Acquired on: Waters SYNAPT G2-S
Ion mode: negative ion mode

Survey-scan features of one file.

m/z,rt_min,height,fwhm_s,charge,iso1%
531.182,7.51,6.4e2,20,-,-
335.187,7.51,6.2e2,28,-,-
396.889,7.51,4.4e2,73,-,-
471.113,7.51,3.9e2,32,-,-
337.203,7.51,3.6e2,28,-,-
261.849,7.51,2.5e2,24,-,-
325.149,7.51,1.7e2,33,-,-
481.279,7.57,9.0e2,20,-,-
381.192,7.57,8.4e2,17,-,-
383.207,7.57,6.4e2,17,-,-
347.205,7.57,5.4e2,28,-,-
471.296,7.57,4.9e2,33,-,-
279.157,7.57,4.8e2,28,-,-
513.306,7.57,4.2e2,33,-,-
200.881,7.57,2.8e2,40,-,-
360.215,7.57,2.8e2,36,-,-
381.227,7.65,1.3e3,20,-,-
393.192,7.65,1.2e3,32,-,-
467.224,7.65,1.0e3,25,-,-
257.175,7.65,1.0e3,23,-,-
473.273,7.65,8.9e2,17,-,-
469.279,7.65,8.3e2,40,-,-
373.185,7.65,8.3e2,20,-,-
483.293,7.65,5.3e2,50,-,-
425.253,7.65,4.4e2,20,-,-
197.154,7.65,3.3e2,32,-,-
239.164,7.65,2.7e2,35,-,-
458.238,7.65,2.6e2,23,-,-
150.915,7.71,3.9e2,134,-,-
240.910,7.71,3.1e2,20,-,-
343.212,7.76,1.1e3,23,-,-
359.208,7.76,9.1e2,32,-,-
183.012,7.76,6.7e2,32,-,-
465.101,7.76,4.6e2,28,-,-
529.142,7.76,3.1e2,20,-,-
341.178,7.76,3.0e2,20,-,-
187.098,7.76,2.5e2,69,-,-
315.253,7.84,1.3e3,20,-,-
289.619,7.84,1.2e3,40,2,32
461.158,7.84,4.5e2,16,-,-
190.928,7.84,4.5e2,80,-,-
480.278,7.84,4.2e2,28,-,-
423.200,7.84,3.2e2,36,-,-
387.200,7.84,1.8e2,16,-,-
385.222,7.90,1.5e3,13,-,-
466.212,7.90,6.5e2,13,-,-
102.949,7.90,5.1e2,36,-,-
339.164,7.90,4.1e2,28,-,-
118.932,7.90,3.7e2,43,-,-
452.921,7.90,3.6e2,53,-,-
257.846,7.90,1.8e2,40,-,-
313.238,8.04,8.5e2,16,-,-
225.069,8.04,4.6e2,40,-,-
600.226,8.04,4.4e2,36,-,-
146.938,8.12,4.6e2,93,-,-
240.910,8.12,4.0e2,12,-,-
146.923,8.12,3.4e2,73,-,-
426.831,8.12,2.7e2,25,-,-
232.060,8.12,2.6e2,28,-,-
328.903,8.17,8.9e2,69,-,-
437.217,8.17,3.4e2,43,-,-
478.847,8.17,2.6e2,48,-,-
485.278,8.23,1.4e3,20,-,-
174.864,8.23,5.0e2,100,-,-
311.220,8.23,4.1e2,12,-,-
353.177,8.23,2.7e2,36,-,-
343.248,8.31,8.4e2,25,-,-
295.136,8.31,7.4e2,32,-,-
411.237,8.31,3.9e2,23,-,-
222.842,8.31,2.6e2,36,-,-
289.622,8.37,3.0e2,33,-,-
275.026,8.37,2.0e2,52,-,-
337.184,8.45,3.8e2,28,-,-
395.245,8.51,4.3e2,32,-,-
271.227,8.59,1.0e3,20,-,-
473.281,8.59,8.5e2,28,1,35
192.929,8.59,7.0e2,100,-,-
269.211,8.59,5.1e2,25,-,-
341.178,8.59,3.6e2,28,-,-
349.206,8.64,6.7e2,32,-,-
283.135,8.64,5.6e2,23,-,-
239.835,8.64,1.9e2,43,-,-
309.174,8.70,6.7e2,73,-,-
367.216,8.70,6.2e2,15,-,-
102.948,8.70,2.8e2,52,-,-
297.243,8.78,1.3e3,20,-,-
307.194,8.78,7.1e2,23,-,-
330.898,8.78,3.1e2,81,-,-
218.854,8.78,2.1e2,60,-,-
208.824,8.78,1.9e2,28,-,-
437.221,8.84,5.7e2,20,-,-
377.271,8.84,3.3e2,36,-,-
398.886,8.84,3.0e2,40,-,-
620.851,8.84,2.7e2,28,-,-
191.019,8.84,1.8e2,73,-,-
305.175,8.92,8.6e2,13,-,-
283.228,8.92,2.7e2,25,-,-
311.168,8.98,1.2e3,81,-,-
264.160,9.06,7.7e2,20,-,-
398.888,9.11,3.0e2,48,-,-
194.925,9.11,2.6e2,93,-,-
353.214,9.11,1.5e2,40,-,-
321.209,9.25,6.1e2,53,-,-
435.204,9.25,3.7e2,24,-,-
475.176,9.25,3.0e2,57,-,-
684.811,9.25,2.0e2,40,-,-
396.890,9.31,6.9e2,90,-,-
309.154,9.31,5.7e2,28,-,-
411.241,9.31,4.6e2,37,-,-
260.916,9.31,4.0e2,65,-,-
177.903,9.31,3.8e2,78,-,-
464.876,9.31,2.4e2,61,-,-
626.775,9.31,2.4e2,40,-,-
479.118,9.39,4.8e2,37,-,-
326.902,9.39,4.3e2,48,-,-
195.906,9.39,4.2e2,65,-,-
353.201,9.39,4.0e2,45,-,-
756.739,9.39,3.9e2,25,-,-
258.916,9.39,3.4e2,73,-,-
145.930,9.39,2.9e2,28,-,-
170.946,9.39,2.6e2,28,-,-
102.957,9.45,1.0e3,65,-,-
782.744,9.45,6.0e2,28,-,-
484.789,9.45,4.3e2,24,-,-
510.880,9.45,4.2e2,174,-,-
824.808,9.45,3.9e2,37,-,-
384.770,9.45,3.4e2,65,-,-
294.830,9.45,3.3e2,113,-,-
572.758,9.45,2.9e2,25,-,-
724.872,9.45,2.9e2,69,-,-
774.717,9.45,2.3e2,49,-,-
412.862,9.45,2.3e2,28,-,-
256.846,9.53,1.4e3,33,-,-
358.846,9.53,1.2e3,65,-,-
187.007,9.53,1.0e3,93,-,-
494.821,9.53,9.2e2,62,-,-
199.851,9.53,8.8e2,52,-,-
377.273,9.53,7.5e2,60,-,-
714.754,9.53,6.3e2,57,-,-
546.834,9.53,5.8e2,57,-,-
272.883,9.53,5.6e2,28,-,-
332.844,9.53,5.5e2,57,-,-
264.856,9.53,5.0e2,52,-,-
614.822,9.53,4.9e2,44,-,-
411.862,9.53,4.5e2,32,-,-
217.854,9.53,4.5e2,49,-,-
452.759,9.53,4.4e2,25,-,-
400.832,9.53,4.3e2,42,-,-
275.885,9.53,4.1e2,77,-,-
682.808,9.53,4.0e2,73,-,-
720.780,9.53,3.9e2,45,-,-
480.118,9.53,3.2e2,28,-,-
468.725,9.53,3.2e2,48,-,-
840.697,9.53,3.0e2,65,1,54
416.805,9.53,3.0e2,49,-,-
520.745,9.53,2.9e2,57,-,-
436.786,9.53,2.9e2,45,-,-
113.989,9.53,2.7e2,138,-,-
172.992,9.53,2.4e2,33,-,-
768.791,9.53,2.3e2,28,-,-
114.934,9.59,1.4e3,150,-,-
118.927,9.59,1.3e3,37,-,-
284.841,9.59,6.0e2,60,-,-
100.926,9.59,5.0e2,206,-,-
394.890,9.59,4.9e2,80,-,-
154.948,9.59,3.4e2,77,-,-
439.125,9.59,3.4e2,42,-,-
272.820,9.59,3.3e2,37,-,-
240.834,9.59,3.0e2,65,-,-
636.743,9.59,2.7e2,57,-,-
832.746,9.59,2.2e2,57,-,-
507.110,9.59,2.1e2,28,-,-
716.759,9.59,2.0e2,37,-,-
510.790,9.65,7.3e2,57,-,-
142.928,9.65,5.8e2,92,-,-
662.829,9.65,5.5e2,49,-,-
338.761,9.65,5.2e2,48,-,-
368.796,9.65,4.9e2,49,-,-
104.954,9.65,4.6e2,60,-,-
187.098,9.65,3.7e2,57,-,-
646.854,9.65,3.4e2,57,-,-
257.845,9.65,3.3e2,28,-,-
646.773,9.65,3.3e2,35,-,-
160.935,9.65,3.2e2,28,-,-
578.868,9.65,3.0e2,102,-,-
378.752,9.65,2.8e2,65,-,-
758.748,9.65,2.6e2,24,-,-
196.023,9.65,2.5e2,57,-,-
656.718,9.65,2.4e2,25,-,-
360.844,9.65,1.8e2,40,-,-
374.811,9.73,9.1e2,52,-,-
610.815,9.73,8.2e2,28,-,-
562.809,9.73,7.7e2,49,-,-
568.818,9.73,6.5e2,24,-,-
698.784,9.73,6.1e2,42,-,-
433.189,9.73,6.0e2,49,-,-
184.916,9.73,5.8e2,70,-,-
798.718,9.73,5.1e2,73,-,-
254.810,9.73,4.4e2,53,-,-
322.797,9.73,4.3e2,44,-,-
656.884,9.73,4.3e2,50,-,-
500.765,9.73,3.8e2,53,-,-
296.795,9.73,3.4e2,40,-,-
662.744,9.73,2.8e2,50,-,-
704.728,9.73,2.5e2,37,-,-
421.225,9.73,2.2e2,93,-,-
817.659,9.73,2.1e2,37,-,-
542.728,9.73,1.9e2,33,-,-
206.898,9.78,1.4e3,73,-,-
300.810,9.78,6.2e2,37,-,-
678.801,9.78,5.4e2,45,-,-
223.840,9.78,4.4e2,77,-,-
378.757,9.78,3.8e2,33,-,-
348.815,9.78,3.2e2,42,-,-
554.860,9.78,2.2e2,45,-,-
564.809,9.78,2.2e2,28,-,-
788.696,9.78,2.2e2,45,-,-
359.846,9.78,2.1e2,52,-,-
604.704,9.78,2.1e2,37,-,-
816.778,9.78,1.7e2,25,-,-
426.833,9.87,1.1e3,60,-,-
410.860,9.87,1.1e3,65,-,-
239.836,9.87,9.2e2,45,-,-
432.193,9.87,8.8e2,33,-,-
198.864,9.87,6.0e2,73,-,-
416.871,9.87,5.9e2,28,-,-
808.828,9.87,4.5e2,50,-,-
202.859,9.87,4.3e2,32,-,-
390.784,9.87,4.1e2,85,-,-
380.823,9.87,4.0e2,65,-,-
814.693,9.87,3.5e2,65,-,-
476.839,9.87,2.3e2,32,-,-
536.712,9.87,2.3e2,17,-,-
280.832,9.87,2.1e2,35,-,-
348.885,9.92,1.3e3,85,-,-
201.859,9.92,8.2e2,108,-,-
478.847,9.92,7.5e2,85,-,-
630.795,9.92,5.3e2,98,-,-
766.769,9.92,4.9e2,64,-,-
526.762,9.92,4.3e2,40,-,-
309.154,9.92,3.8e2,20,-,-
596.840,9.92,3.5e2,44,-,-
214.859,9.92,3.4e2,40,-,-
732.726,9.92,3.1e2,50,-,-
756.737,9.92,2.3e2,20,-,-
304.829,9.92,2.1e2,53,-,-
764.773,9.92,1.8e2,53,-,-
578.780,10.00,7.9e2,57,-,-
594.752,10.00,6.4e2,32,-,-
500.836,10.00,5.8e2,33,-,-
584.791,10.00,5.6e2,33,-,-
307.822,10.00,5.0e2,57,-,-
714.763,10.00,4.8e2,24,-,-
746.787,10.00,4.7e2,90,-,-
458.773,10.00,4.6e2,57,-,-
326.190,10.00,3.2e2,65,-,-
220.845,10.00,3.0e2,28,-,-
688.755,10.00,3.0e2,37,-,-
375.812,10.00,2.5e2,57,-,-
339.762,10.00,2.2e2,37,-,-
610.717,10.00,2.1e2,57,-,-
418.880,10.00,1.9e2,28,-,-
442.805,10.06,6.6e2,57,-,-
307.824,10.06,6.3e2,37,-,-
510.796,10.06,6.2e2,20,-,-
238.814,10.06,4.9e2,68,-,-
184.864,10.06,4.0e2,45,-,-
746.698,10.06,3.5e2,85,-,-
313.837,10.06,3.4e2,28,-,-
348.818,10.06,2.9e2,48,-,-
316.782,10.06,2.7e2,28,-,-
684.723,10.06,2.5e2,33,-,-
453.926,10.06,2.5e2,53,-,-
434.190,10.06,2.4e2,77,-,-
266.879,10.06,2.2e2,45,-,-
102.932,10.12,5.1e2,77,-,-
543.160,10.12,1.7e2,41,-,-
290.859,10.20,6.8e2,88,-,-
374.821,10.20,3.7e2,93,-,-
474.742,10.20,2.5e2,28,-,-
516.821,10.20,2.4e2,65,-,-
612.812,10.20,2.4e2,52,-,-
101.934,10.26,1.3e3,149,-,-
636.820,10.26,8.0e2,45,-,-
132.868,10.26,2.7e2,36,-,-
146.938,10.26,2.5e2,80,-,-
303.198,10.26,2.3e2,57,-,-
646.853,10.26,1.6e2,20,-,-
574.772,10.26,1.5e2,17,-,-
646.769,10.34,5.0e2,41,-,-
526.767,10.34,4.9e2,43,-,-
788.769,10.34,4.6e2,37,-,-
239.067,10.34,3.2e2,113,-,-
254.907,10.34,2.7e2,37,-,-
460.865,10.34,2.0e2,28,-,-
433.058,10.39,4.6e2,32,-,-
554.851,10.39,2.2e2,28,-,-
376.905,10.39,2.1e2,41,-,-
621.844,10.39,1.6e2,20,-,-
312.835,10.47,1.2e3,88,-,-
212.911,10.47,9.5e2,166,-,-
141.924,10.47,6.3e2,89,-,-
183.012,10.47,5.9e2,125,-,-
594.847,10.47,4.6e2,36,-,-
762.754,10.47,4.6e2,89,-,-
406.850,10.47,3.0e2,60,-,-
758.820,10.47,2.4e2,28,-,-
202.884,10.47,1.9e2,36,-,-
134.061,10.47,1.9e2,76,-,-
128.928,10.53,1.4e3,234,-,-
365.140,10.53,9.1e2,60,-,-
280.899,10.53,8.7e2,36,-,-
376.901,10.53,2.8e2,63,-,-
780.740,10.53,2.7e2,32,-,-
220.955,10.53,2.5e2,80,-,-
172.991,10.53,2.4e2,36,-,-
465.063,10.53,2.3e2,28,-,-
129.928,10.53,2.2e2,108,-,-
213.911,10.53,2.1e2,52,-,-
401.122,10.53,1.8e2,20,-,-
485.874,10.59,3.2e2,56,-,-
668.753,10.59,3.1e2,89,-,-
794.700,10.59,2.1e2,28,-,-
820.690,10.59,1.5e2,40,-,-
137.892,10.59,1.4e2,40,-,-
348.890,10.67,1.4e3,48,-,-
736.743,10.67,5.2e2,41,-,-
553.858,10.73,2.4e2,40,-,-
166.955,10.73,2.2e2,32,-,-
610.811,10.81,5.3e2,40,-,-
402.907,10.81,3.5e2,36,-,-
690.831,10.81,2.6e2,92,-,-
490.806,10.81,2.4e2,52,-,-
492.814,10.81,2.1e2,28,-,-
754.721,10.81,1.8e2,76,-,-
673.860,10.81,1.5e2,28,-,-
328.809,10.86,6.9e2,124,-,-
364.860,10.86,5.0e2,20,-,-
145.931,10.86,2.7e2,40,-,-
788.748,10.86,2.6e2,36,-,-
652.790,10.94,6.6e2,73,-,-
638.815,10.94,3.6e2,101,-,-
816.776,10.94,2.8e2,76,-,-
428.960,10.94,2.0e2,73,-,-
722.767,10.94,1.6e2,32,-,-
267.957,10.94,1.6e2,25,-,-
568.825,11.00,1.1e3,101,-,-
537.885,11.00,3.1e2,23,-,-
199.851,11.00,3.1e2,15,-,-
662.739,11.00,3.0e2,28,-,-
195.064,11.00,2.1e2,116,-,-
574.765,11.00,1.3e2,45,-,-
804.731,11.06,6.0e2,80,-,-
644.759,11.06,1.8e2,68,-,-
407.187,11.14,5.4e2,40,-,-
538.881,11.14,3.6e2,84,-,-
364.869,11.14,2.6e2,53,-,-
841.783,11.14,2.3e2,84,-,-
804.741,11.20,5.7e2,25,-,-
510.883,11.20,4.1e2,53,-,-
528.851,11.20,3.3e2,101,-,-
710.746,11.20,3.3e2,126,-,-
392.877,11.20,3.0e2,84,-,-
453.923,11.20,2.6e2,53,-,-
329.810,11.20,2.4e2,80,-,-
340.865,11.20,2.1e2,40,-,-
185.007,11.20,2.1e2,76,-,-
806.619,11.20,1.7e2,28,-,-
280.898,11.28,6.8e2,51,-,-
448.820,11.28,3.5e2,36,-,-
128.036,11.28,3.4e2,61,-,-
256.903,11.28,2.5e2,16,-,-
341.003,11.28,2.5e2,36,-,-
728.721,11.28,2.5e2,28,-,-
820.699,11.28,2.4e2,53,-,-
512.920,11.28,1.5e2,56,-,-
532.798,11.28,1.3e2,32,-,-
748.830,11.28,1.2e2,28,-,-
824.804,11.33,7.8e2,81,1,29
390.879,11.33,5.4e2,101,-,-
730.815,11.33,4.3e2,161,-,-
341.196,11.33,4.0e2,41,-,-
172.958,11.33,3.5e2,45,-,-
294.181,11.33,3.5e2,169,-,-
553.863,11.33,3.2e2,16,-,-
596.839,11.33,2.9e2,40,-,-
836.689,11.33,2.4e2,73,-,-
266.881,11.33,2.1e2,116,-,-
230.900,11.33,2.0e2,36,-,-
206.988,11.33,1.6e2,28,-,-
296.888,11.33,1.4e2,45,-,-
652.789,11.41,9.4e2,40,-,-
490.814,11.41,3.3e2,104,-,-
353.200,11.41,3.2e2,88,-,-
418.881,11.41,3.1e2,56,-,-
402.905,11.41,2.6e2,15,-,-
840.693,11.41,1.9e2,40,-,-
674.855,11.41,1.8e2,20,-,-
805.622,11.41,1.7e2,35,-,-
610.816,11.47,5.4e2,68,-,-
